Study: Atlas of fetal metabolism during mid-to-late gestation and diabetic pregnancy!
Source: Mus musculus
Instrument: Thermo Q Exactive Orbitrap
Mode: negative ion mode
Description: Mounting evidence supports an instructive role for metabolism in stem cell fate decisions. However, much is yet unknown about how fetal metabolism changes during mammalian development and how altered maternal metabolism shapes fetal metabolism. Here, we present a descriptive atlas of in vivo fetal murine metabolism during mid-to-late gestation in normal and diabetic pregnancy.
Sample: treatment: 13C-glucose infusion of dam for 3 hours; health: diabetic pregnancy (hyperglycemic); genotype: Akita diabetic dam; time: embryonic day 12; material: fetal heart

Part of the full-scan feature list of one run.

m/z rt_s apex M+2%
355.234 692 1.2e4 -
236.019 692 9.6e3 -
156.004 696 1.1e5 -
585.045 696 8.7e4 -
601.008 696 6.8e4 22
417.234 696 4.6e4 -
622.990 696 3.1e4 -
182.899 696 3.1e4 -
112.014 696 2.5e4 -
289.009 696 2.4e4 -
218.030 696 2.0e4 -
607.028 696 2.0e4 -
584.042 696 1.7e4 -
190.918 696 1.1e4 -
72.008 696 8.6e3 -
582.035 699 5.7e4 -
173.008 699 5.4e4 -
235.024 699 5.4e4 -
187.119 699 2.0e4 -
222.999 699 1.7e4 -
141.965 699 1.3e4 -
402.994 699 1.2e4 -
411.957 699 1.0e4 -
192.918 703 2.3e4 -
237.039 703 1.4e4 -
159.113 706 2.5e4 -
233.029 706 1.6e4 -
172.916 706 1.1e4 -
182.956 710 7.4e4 -
166.013 710 5.1e4 -
152.926 710 2.0e4 -
334.895 710 1.5e4 -
280.905 710 1.3e4 -
188.953 710 1.2e4 -
224.019 710 1.2e4 -
231.914 710 1.2e4 -
214.933 710 9.4e3 -
145.013 710 8.6e3 -
266.928 710 8.5e3 -
182.960 713 1.8e5 -
